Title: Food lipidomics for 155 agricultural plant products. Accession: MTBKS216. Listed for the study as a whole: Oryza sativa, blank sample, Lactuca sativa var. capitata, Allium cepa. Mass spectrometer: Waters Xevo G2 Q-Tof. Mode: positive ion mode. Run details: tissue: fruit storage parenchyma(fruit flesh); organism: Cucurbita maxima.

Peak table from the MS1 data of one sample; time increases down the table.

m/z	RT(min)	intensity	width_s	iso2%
758.565	6.04	8.1e2	16	-
689.488	6.04	7.2e2	12	-
889.702	6.04	6.2e2	5	-
933.693	6.04	4.5e2	6	-
711.490	6.04	3.1e2	5	-
945.750	6.05	8.7e2	7	-
988.782	6.05	6.6e2	6	-
914.735	6.05	6.1e2	9	-
1044.843	6.05	4.8e2	13	-
1007.813	6.05	3.2e2	5	-
967.770	6.07	1.5e3	11	-
761.586	6.07	7.9e2	17	-
171.148	6.07	5.4e2	9	-
964.802	6.07	4.7e2	18	-
826.647	6.07	4.0e2	5	-
989.830	6.07	3.2e2	10	-
918.753	6.09	1.1e3	10	-
907.761	6.09	8.6e2	7	-
908.716	6.09	8.2e2	4	-
942.774	6.09	6.9e2	11	-
954.743	6.09	6.5e2	4	-
974.786	6.09	5.8e2	8	-
953.829	6.09	1.2e3	6	-
787.607	6.09	1.2e3	20	-
188.958	6.09	8.7e2	11	-
822.627	6.09	7.7e2	8	-
147.933	6.09	7.7e2	9	-
1029.795	6.09	6.8e2	4	-
690.522	6.09	6.3e2	10	-
780.550	6.09	5.5e2	11	-
1050.810	6.09	5.1e2	6	-
880.725	6.09	4.3e2	5	-
914.775	6.09	3.9e2	5	-
712.502	6.09	3.8e2	19	-
893.745	6.09	3.7e2	19	-
695.459	6.09	3.6e2	12	-
1018.822	6.09	3.3e2	5	-
890.735	6.09	2.9e2	10	-
944.759	6.11	1.2e3	6	-
668.654	6.11	1.1e3	5	-
987.788	6.11	6.3e2	7	-
954.799	6.11	6.2e2	7	-
392.281	6.11	4.3e2	16	-
1056.836	6.11	3.5e2	6	-
980.801	6.11	3.2e2	11	-
788.636	6.11	2.9e2	8	-
712.489	6.12	7.0e2	11	-
887.754	6.12	6.9e2	7	-
896.707	6.12	6.8e2	12	-
961.800	6.12	5.5e2	10	-
1042.827	6.12	4.0e2	13	-
898.738	6.12	3.6e2	6	-
850.704	6.14	1.2e3	8	-
956.792	6.14	1.1e3	16	-
888.732	6.14	8.4e2	10	-
1014.800	6.14	6.2e2	10	-
955.769	6.14	5.4e2	11	-
938.763	6.14	4.9e2	8	-
925.759	6.17	1.5e3	10	-
956.780	6.17	1.1e3	16	-
690.505	6.17	1.1e3	16	-
940.752	6.17	9.0e2	11	-
190.958	6.17	6.4e2	18	-
998.805	6.17	6.0e2	9	-
840.669	6.17	4.8e2	8	-
878.757	6.19	1.5e3	16	-
935.743	6.19	1.1e3	13	-
573.487	6.19	7.7e2	12	-
896.760	6.19	5.4e2	22	-
821.660	6.19	3.6e2	9	-
980.784	6.19	3.5e2	10	-
716.514	6.19	3.4e2	11	-
783.585	6.19	3.0e2	7	-
837.639	6.21	1.2e3	14	-
915.706	6.21	1.1e3	8	-
953.780	6.21	8.8e2	10	-
895.734	6.21	6.9e2	10	-
1026.834	6.21	6.6e2	9	-
671.468	6.21	5.6e2	8	-
1028.823	6.21	5.0e2	18	-
987.773	6.21	4.4e2	9	-
207.156	6.21	3.5e2	10	-
972.822	6.24	1.2e3	9	-
865.687	6.24	9.8e2	10	-
873.720	6.24	9.4e2	9	-
958.802	6.24	8.2e2	16	-
784.575	6.24	6.8e2	15	-
824.692	6.24	6.0e2	7	-
917.756	6.24	5.4e2	17	-
963.813	6.24	3.7e2	12	-
863.682	6.26	1.5e3	9	-
391.284	6.26	1.3e3	38	-
863.648	6.26	9.4e2	11	-
642.602	6.26	9.1e2	7	-
409.295	6.26	8.7e2	7	-
871.709	6.26	7.3e2	16	-
1048.808	6.26	6.9e2	10	-
710.470	6.26	6.8e2	27	-
846.692	6.26	5.9e2	11	-
925.672	6.26	4.8e2	8	-
883.727	6.26	4.4e2	13	-
976.781	6.26	3.5e2	11	-
800.624	6.26	3.0e2	14	-
843.655	6.28	1.2e3	8	-
688.490	6.28	1.1e3	33	-
864.673	6.28	1.1e3	7	-
1005.804	6.28	1.0e3	7	-
872.724	6.28	8.0e2	12	-
899.729	6.28	7.7e2	6	-
1008.791	6.28	6.1e2	11	-
693.445	6.28	3.6e2	24	-
882.712	6.28	3.1e2	7	-
761.598	6.31	7.4e2	9	-
923.665	6.31	5.9e2	8	-
827.679	6.31	4.2e2	16	-
964.829	6.31	4.2e2	10	-
935.727	6.33	1.2e3	12	25
921.777	6.33	8.1e2	17	-
712.472	6.33	5.8e2	11	-
897.710	6.33	5.8e2	16	-
949.685	6.33	3.5e2	17	-
970.779	6.34	1.3e3	27	-
957.784	6.34	1.1e3	12	-
147.930	6.34	8.8e2	22	-
607.568	6.34	8.8e2	5	-
892.723	6.34	8.4e2	6	-
937.776	6.34	7.2e2	5	-
782.565	6.34	6.2e2	19	-
691.507	6.34	6.1e2	7	-
867.680	6.34	5.4e2	7	-
898.763	6.34	4.6e2	13	-
1038.865	6.34	4.3e2	9	-
1047.866	6.34	3.4e2	7	-
898.718	6.36	1.2e3	7	-
766.583	6.36	9.0e2	8	-
847.665	6.36	8.7e2	12	-
942.761	6.36	7.4e2	15	-
989.806	6.36	6.5e2	8	-
671.457	6.36	6.4e2	6	-
1002.823	6.36	5.4e2	6	-
714.515	6.36	5.3e2	9	-
868.697	6.36	4.7e2	9	-
668.628	6.36	3.4e2	8	-
1044.838	6.36	3.2e2	13	-
866.683	6.39	5.3e2	23	-
1058.831	6.39	5.0e2	7	-
848.682	6.39	3.6e2	12	-
1036.884	6.39	2.9e2	10	-
909.787	6.41	7.8e2	10	-
759.570	6.41	4.8e2	9	-
1016.861	6.41	4.0e2	10	-
838.647	6.43	1.4e3	16	-
933.700	6.43	1.2e3	11	-
989.821	6.43	3.8e2	14	-
689.488	6.43	3.5e2	26	-
922.777	6.46	1.3e3	11	-
935.751	6.46	7.9e2	11	-
954.708	6.46	6.5e2	10	-
1029.877	6.46	4.7e2	9	-
1028.854	6.49	1.1e3	8	-
749.613	6.49	9.2e2	12	-
956.745	6.49	5.7e2	25	-
916.795	6.49	5.7e2	10	-
858.704	6.50	1.6e3	10	-
750.629	6.50	1.2e3	8	-
926.784	6.50	1.0e3	7	-
874.747	6.50	8.0e2	7	-
859.736	6.50	6.6e2	10	-
983.818	6.50	4.1e2	9	-
761.591	6.50	4.0e2	41	-
875.548	6.50	3.9e2	7	-
758.578	6.52	1.2e3	6	-
968.797	6.52	5.4e2	18	-
925.789	6.52	5.2e2	13	-
1062.900	6.52	3.6e2	11	-
785.579	6.52	3.5e2	11	-
938.765	6.55	1.3e3	14	-
953.736	6.55	1.3e3	6	-
170.130	6.55	8.4e2	15	-
856.689	6.55	6.4e2	10	-
938.708	6.55	5.6e2	8	-
927.699	6.55	3.9e2	8	-
894.749	6.57	9.2e2	7	-
958.806	6.57	5.7e2	6	-
1000.815	6.57	5.7e2	10	-
149.024	6.57	5.7e2	13	-
712.490	6.57	4.6e2	10	-
279.158	6.57	4.3e2	13	-
985.798	6.57	4.2e2	9	-
936.805	6.57	3.6e2	14	-
873.732	6.57	2.9e2	11	-
976.807	6.58	5.1e2	17	-
925.664	6.58	4.2e2	13	-
167.032	6.58	3.6e2	40	-
872.592	6.58	3.5e2	14	-
841.656	6.58	3.4e2	8	-
1033.815	6.58	2.9e2	10	-
925.769	6.60	9.5e2	8	-
944.794	6.62	1.1e3	6	-
786.593	6.62	1.1e3	10	-
877.735	6.62	7.9e2	3	-
921.790	6.62	6.0e2	20	-
822.639	6.62	4.4e2	6	-
977.839	6.62	4.3e2	7	-
710.456	6.62	4.1e2	15	-
866.648	6.62	3.8e2	19	-
1061.889	6.62	3.1e2	8	-
1004.834	6.64	1.2e3	15	-
960.802	6.64	1.0e3	27	-
1046.851	6.64	8.8e2	9	-
869.747	6.64	6.5e2	15	-
597.490	6.64	5.7e2	16	-
760.565	6.64	4.7e2	5	-
978.827	6.64	4.4e2	14	-
1001.821	6.64	4.0e2	14	-
338.345	6.64	3.4e2	9	-
613.482	6.64	2.9e2	7	-
903.772	6.66	1.4e3	7	-
860.737	6.66	1.3e3	14	-
901.762	6.66	5.6e2	20	-
946.779	6.69	1.5e3	7	-
1027.829	6.69	1.1e3	5	-
690.495	6.69	1.0e3	12	-
1018.857	6.69	9.0e2	15	-
850.626	6.69	7.3e2	9	-
987.825	6.69	7.1e2	6	-
685.594	6.69	6.2e2	6	-
1462.964	6.69	5.9e2	11	-
1044.851	6.69	5.0e2	11	-
873.704	6.69	4.4e2	22	-
888.580	6.69	3.1e2	12	-
766.621	6.72	1.5e3	7	-
959.803	6.72	1.5e3	21	-
1005.855	6.72	8.4e2	7	-
944.765	6.72	5.8e2	22	-
986.806	6.72	5.7e2	25	-
1019.874	6.72	4.8e2	10	-
1047.858	6.72	4.6e2	9	-
999.838	6.72	4.4e2	21	-
756.546	6.72	3.8e2	14	-
823.674	6.72	3.4e2	17	-
715.504	6.72	3.0e2	21	-
1008.812	6.72	2.9e2	26	-
1032.844	6.72	2.8e2	15	-
988.804	6.75	8.2e2	24	-
1053.831	6.75	7.1e2	7	-
962.806	6.75	6.9e2	13	-
760.577	6.75	6.3e2	29	-
950.807	6.75	6.0e2	12	-
922.798	6.75	5.4e2	14	-
920.808	6.75	4.7e2	15	-
1002.827	6.79	9.2e2	22	-
942.817	6.79	8.2e2	13	-
921.769	6.81	1.5e3	13	-
1044.865	6.81	1.1e3	16	-
936.707	6.81	8.6e2	20	-
1017.835	6.81	4.7e2	10	-
977.803	6.83	5.3e2	6	-
970.794	6.83	4.9e2	19	-
793.606	6.85	1.4e3	11	-
902.773	6.85	1.3e3	17	-
1022.861	6.85	1.1e3	8	-
149.932	6.85	9.5e2	32	-
962.795	6.85	7.7e2	17	-
849.657	6.85	6.0e2	15	-
859.693	6.85	5.1e2	15	-
985.797	6.85	4.1e2	14	-
671.471	6.85	3.8e2	22	-
1016.813	6.85	3.6e2	15	-
615.485	6.85	3.5e2	14	-
940.783	6.88	1.2e3	8	-
849.673	6.88	1.2e3	17	-
850.666	6.88	6.1e2	14	-
936.775	6.88	5.9e2	19	-
787.593	6.88	4.2e2	21	-
985.819	6.88	3.9e2	15	-
953.705	6.91	1.3e3	11	-
936.829	6.91	9.8e2	14	-
902.798	6.91	8.6e2	13	-
1048.868	6.91	8.4e2	11	-
615.506	6.91	4.7e2	9	-
872.765	6.94	1.2e3	9	-
1020.865	6.94	1.1e3	11	-
573.488	6.94	6.7e2	22	-
1027.852	6.94	6.2e2	11	-
784.574	6.94	4.7e2	41	-
1006.847	6.97	1.1e3	7	-
600.514	6.97	6.8e2	9	-
990.821	6.97	5.2e2	17	-
1464.976	6.97	3.1e2	15	-
1000.839	6.97	3.0e2	10	-
899.785	7.01	1.6e3	9	-
898.785	7.01	1.5e3	10	-
1046.883	7.01	1.0e3	14	-
1034.853	7.01	3.3e2	15	-
167.036	7.01	2.9e2	19	-
944.840	7.04	1.1e3	9	-
972.826	7.04	9.8e2	16	-
986.832	7.04	9.0e2	7	-
950.799	7.04	6.4e2	16	-
988.833	7.04	5.1e2	15	-
923.806	7.04	3.5e2	8	-
1038.839	7.05	4.9e2	11	-
713.490	7.05	2.8e2	13	-
573.474	7.07	4.7e2	21	-
938.677	7.07	3.4e2	10	-
1020.852	7.07	3.3e2	11	-
170.129	7.08	9.7e2	80	-
901.510	7.08	7.8e2	5	-
786.596	7.08	7.3e2	10	-
535.423	7.08	5.0e2	14	-
869.755	7.08	4.2e2	5	-
710.473	7.08	4.1e2	21	-
993.837	7.08	3.6e2	19	-
782.555	7.08	3.2e2	10	-
147.932	7.11	7.7e2	58	-
1018.867	7.11	7.3e2	7	-
690.623	7.11	6.8e2	8	-
894.716	7.11	5.9e2	12	-
689.496	7.11	5.8e2	30	-
1018.826	7.11	4.7e2	12	-
594.473	7.11	3.2e2	13	-
940.795	7.11	3.2e2	8	-
129.104	7.11	3.2e2	31	-
749.619	7.14	9.1e2	9	-
874.756	7.14	8.6e2	7	-
391.292	7.14	8.1e2	15	-
937.821	7.14	7.1e2	16	-
1005.858	7.14	6.1e2	13	-
1019.853	7.14	5.9e2	14	-
853.714	7.14	3.7e2	16	-
1044.885	7.18	7.1e2	11	-
760.586	7.18	7.0e2	29	-
949.812	7.18	3.9e2	11	-
885.755	7.18	3.4e2	15	-
944.806	7.20	1.4e3	13	-
1045.883	7.20	8.5e2	9	-
190.959	7.20	7.8e2	59	-
188.960	7.20	7.0e2	27	-
1062.876	7.20	4.8e2	7	-
907.753	7.20	4.7e2	9	-
987.785	7.20	3.9e2	12	-
1050.901	7.20	3.4e2	12	-
972.767	7.20	3.3e2	10	-
984.826	7.22	6.5e2	13	-
935.704	7.22	6.0e2	9	-
1031.863	7.22	5.7e2	8	-
928.774	7.22	5.7e2	17	-
921.797	7.22	4.1e2	9	-
1466.995	7.22	3.6e2	8	-
976.838	7.25	1.4e3	16	-
900.754	7.25	1.1e3	9	-
939.763	7.25	8.4e2	14	-
654.398	7.25	7.3e2	5	-
901.793	7.25	5.2e2	15	-
207.159	7.25	4.0e2	13	-
962.804	7.27	7.5e2	10	-
149.025	7.27	6.7e2	11	-
279.162	7.27	3.8e2	10	-
933.815	7.28	1.0e3	11	-
149.930	7.28	8.0e2	10	-
1143.858	7.28	5.7e2	6	-
653.410	7.30	1.0e3	3	-
147.929	7.30	8.6e2	4	-
963.819	7.30	7.9e2	12	-
948.835	7.30	6.2e2	7	-
981.270	7.30	5.9e2	4	-
758.563	7.30	3.4e2	5	-
849.673	7.30	1.4e3	5	-
724.683	7.30	1.4e3	5	-
902.781	7.30	1.0e3	10	-
821.643	7.30	9.6e2	8	-
1142.877	7.30	7.4e2	5	-
848.676	7.30	7.2e2	5	-
937.796	7.30	6.4e2	4	-
1169.870	7.30	5.7e2	5	-
714.507	7.30	5.0e2	24	-
912.741	7.30	3.1e2	8	-
848.662	7.31	7.6e2	11	-
902.754	7.31	4.6e2	7	-
987.842	7.31	3.7e2	3	-
567.420	7.31	3.4e2	4	-
866.721	7.32	1.5e3	4	-
932.816	7.32	7.9e2	3	-
957.842	7.32	6.7e2	4	-
989.852	7.32	6.0e2	3	-
997.811	7.32	6.0e2	6	-
1169.896	7.32	4.5e2	3	-
693.436	7.32	3.1e2	3	-
924.766	7.33	9.4e2	8	-
690.495	7.33	7.5e2	11	-
541.457	7.34	1.0e3	2	-
911.801	7.34	8.8e2	3	-
941.785	7.34	6.4e2	13	-
710.476	7.34	4.6e2	3	-
1006.859	7.34	4.0e2	14	-
1013.843	7.34	3.2e2	5	-
1469.021	7.34	3.2e2	5	-
787.599	7.34	2.9e2	12	-
929.800	7.35	5.1e2	5	-
